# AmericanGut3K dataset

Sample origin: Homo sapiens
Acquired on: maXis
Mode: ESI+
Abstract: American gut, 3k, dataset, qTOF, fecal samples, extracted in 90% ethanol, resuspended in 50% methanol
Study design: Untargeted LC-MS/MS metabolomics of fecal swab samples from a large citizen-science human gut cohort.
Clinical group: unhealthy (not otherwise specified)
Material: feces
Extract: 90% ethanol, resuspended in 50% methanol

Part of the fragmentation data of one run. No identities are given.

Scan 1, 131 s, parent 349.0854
349.0859:100%
347.1660:5%
333.0775:4%
324.9756:4%
301.1431:5%
291.3423:4%
271.0895:4%
265.0999:5%
221.0688:6%
219.0529:3%
209.0722:3%
203.0597:10%
195.0552:5%
188.0345:4%
177.0441:10%
159.8440:4%
152.0954:3%
125.0686:3%

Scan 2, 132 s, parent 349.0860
349.0847:100%
347.1783:12%
341.6724:6%
307.0974:6%
303.1727:6%
302.1448:7%
301.1432:6%
291.1097:6%
291.0700:7%
288.9791:7%
259.8379:8%
240.0835:7%
232.0852:6%
209.0936:9%
195.0771:6%
194.9698:6%
177.0432:8%
159.0280:10%

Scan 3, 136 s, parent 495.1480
495.1483:100%
493.2220:5%
415.1865:3%
395.0716:2%
376.1969:3%
375.1964:11%
345.0586:2%
296.8895:2%
265.1028:2%
262.0324:2%
260.0921:2%
239.0894:5%
239.0580:3%
225.0737:2%
224.1133:3%
217.1146:2%
184.1098:2%
82.0635:2%

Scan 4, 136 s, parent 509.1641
509.1635:100%
507.3345:7%
507.2356:9%
493.2121:8%
429.1638:8%
420.0831:5%
353.8727:5%
351.2315:7%
350.1773:7%
346.1258:5%
300.1568:5%
287.1432:6%
259.1125:9%
250.0607:6%
245.1283:12%
239.0815:5%
216.0100:5%
125.0611:6%

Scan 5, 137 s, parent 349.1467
349.1442:100%
347.1689:21%
347.1066:17%
331.1272:22%
315.1003:10%
305.1938:11%
283.0813:10%
267.1002:10%
261.1288:29%
201.1393:13%
199.0845:11%
199.0626:16%
196.9371:10%
181.0984:10%
164.1151:11%
146.0567:9%
132.0998:12%
128.0673:10%

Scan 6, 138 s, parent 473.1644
471.3355:8%
462.1339:6%
436.8252:6%
407.1645:6%
396.1008:6%
394.2107:14%
393.2948:7%
393.2077:100%
383.0994:6%
383.0429:6%
316.8380:7%
292.1942:7%
280.1561:6%
242.0895:7%
189.0136:6%
165.0988:7%
146.0592:5%
145.0655:8%

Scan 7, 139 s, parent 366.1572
366.1574:100%
364.2948:7%
364.1649:72%
341.0698:7%
339.2071:6%
306.1658:7%
293.1543:7%
283.1403:7%
277.0934:8%
256.9709:9%
244.1643:8%
244.0196:6%
207.1489:6%
193.0607:6%
183.0797:11%
168.0543:10%
145.0156:7%
127.0729:7%

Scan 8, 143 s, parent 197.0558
197.0559:100%
195.0560:2%
177.0592:3%
176.0060:3%
168.0528:43%
160.0157:2%
159.0462:4%
155.0457:21%
148.0527:4%
146.0385:9%
145.0176:3%
139.0512:11%
135.0500:4%
133.0329:4%
132.0384:2%
129.0302:2%
113.0329:5%
107.0151:2%

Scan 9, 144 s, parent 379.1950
379.1926:3%
377.1414:100%
320.1410:3%
319.1350:18%

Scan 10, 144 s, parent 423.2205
423.2220:100%
421.2191:11%
421.1646:21%
420.9970:23%
420.2155:12%
406.1682:11%
405.1669:21%
398.6740:12%
361.1321:17%
359.1593:12%
357.2057:15%
349.1892:14%
305.0976:10%
247.1359:10%
206.0797:10%
197.1329:11%
191.1212:14%
130.0651:11%

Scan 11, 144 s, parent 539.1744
539.1752:100%
537.2637:1%
537.1380:1%
536.2831:1%
466.2786:1%
438.2537:2%
437.2299:3%
420.2274:2%
419.2281:14%
416.2137:1%
373.0374:1%
333.0980:2%
234.0977:1%
221.0529:2%
177.9793:1%
177.1075:1%
145.0018:1%
140.0686:3%

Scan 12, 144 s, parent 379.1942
379.1943:20%
377.1400:100%
319.1356:19%

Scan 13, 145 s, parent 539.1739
539.1757:100%
529.2098:2%
498.1505:3%
451.1265:3%
439.2582:4%
426.8020:3%
420.2243:5%
419.2236:11%
415.1827:2%
415.1512:3%
396.2195:3%
387.0893:3%
377.1471:3%
299.0793:3%
256.1061:3%
253.1336:3%
251.9545:3%
178.9545:2%

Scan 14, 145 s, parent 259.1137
259.1146:100%
241.1087:6%
240.9113:8%
236.9900:4%
236.0013:6%
231.0821:6%
227.9888:9%
226.9957:4%
217.0753:5%
213.1595:6%
207.1407:4%
201.0502:5%
198.0586:6%
195.0257:9%
170.9598:4%
127.0382:4%
120.0832:6%
102.9930:4%

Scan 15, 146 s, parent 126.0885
126.0898:100%
118.9653:7%
108.0435:5%
99.0535:6%
84.9578:22%

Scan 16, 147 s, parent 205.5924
194.0180:4%
189.0407:17%
184.0744:4%
183.0769:99%
181.0397:7%
174.0710:5%
172.9951:4%
163.0677:4%
163.0253:27%
161.0637:100%
160.8090:4%
148.0562:4%
145.0146:32%
139.0497:26%
137.0118:4%
126.0458:7%
125.0328:5%
118.9998:5%

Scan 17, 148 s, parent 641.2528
373.2311:3%
372.2306:19%
371.2264:100%
271.0313:14%
177.1116:11%
156.0099:12%
133.0845:24%
89.0584:19%

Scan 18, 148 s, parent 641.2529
373.2340:3%
372.2304:18%
371.2268:100%
271.0306:12%
177.1104:12%
156.0101:11%
133.0850:22%
89.0584:16%

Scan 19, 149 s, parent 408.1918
408.1917:100%
350.1851:11%
349.1824:59%

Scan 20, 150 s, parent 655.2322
386.2096:23%
385.2060:100%
367.1954:4%
279.1480:3%
272.0334:4%
271.0320:29%
191.0883:4%
177.1133:9%
175.0955:4%
156.0108:19%
147.0617:4%
133.0844:14%
103.0370:13%
89.0573:9%
87.0434:5%

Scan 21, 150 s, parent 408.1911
408.1909:100%
350.1867:10%
349.1826:55%

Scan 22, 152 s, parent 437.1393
437.1386:100%
435.2195:21%
433.2713:2%
393.1366:2%
391.1842:2%
379.1337:5%
363.1594:2%
356.0294:2%
306.1614:2%
277.0942:5%
265.0978:2%
249.0901:2%
247.0851:3%
221.0691:3%
207.0527:4%
163.0262:1%
141.1400:1%
141.0716:2%

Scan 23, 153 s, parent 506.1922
506.1932:70%
479.2027:12%
478.1887:28%
364.1350:12%
351.2149:12%
316.1341:23%
315.1349:100%
298.1076:26%
269.1246:40%
254.1154:20%
252.1036:15%
240.1003:21%
237.0897:12%
223.0718:12%
162.0567:12%
136.0764:19%
119.0708:20%
119.0488:12%

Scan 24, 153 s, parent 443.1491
443.1554:100%
424.1466:5%
405.2115:8%
386.1503:7%
385.1438:41%
369.2605:6%
355.6543:5%
350.1712:5%
317.1519:6%
295.1712:6%
287.1460:5%
271.0880:6%
251.1081:5%
245.0660:5%
229.1476:8%
216.0388:9%
133.0947:5%
103.0369:10%

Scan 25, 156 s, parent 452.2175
452.2181:100%
394.2133:11%
393.2093:61%

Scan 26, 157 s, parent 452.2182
452.2176:100%
394.2132:9%
393.2088:55%

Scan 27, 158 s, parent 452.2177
452.2188:100%
395.2163:3%
394.2141:8%
393.2083:50%

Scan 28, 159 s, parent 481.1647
481.1648:100%
479.2430:13%
423.1547:10%
419.2025:1%
379.1363:1%
335.1429:2%
321.1261:2%
277.0966:2%
265.1034:2%
251.0759:2%
247.0910:1%
221.0722:3%
207.0517:3%
203.0578:2%
189.0436:2%
177.0419:2%
166.0676:1%
95.0385:1%

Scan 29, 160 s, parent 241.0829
241.0835:100%
233.0800:10%
212.0794:25%
203.0757:17%
190.0643:25%
183.0751:14%
181.0630:17%
179.1086:20%
177.0440:8%
171.0010:7%
168.0509:24%
161.0655:9%
159.0477:6%
152.0577:13%
151.0285:12%
148.0595:8%
146.0382:9%
139.0509:23%

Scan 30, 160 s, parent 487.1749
487.1750:49%
485.2712:14%
484.2707:100%
483.2671:4%
472.2309:5%
470.2469:5%
467.1624:5%
429.1678:27%
408.1974:5%
310.8818:4%
293.0735:5%
278.1620:4%
235.1104:5%
164.0650:4%
160.0463:5%
125.0608:6%
121.0096:5%
117.0919:4%
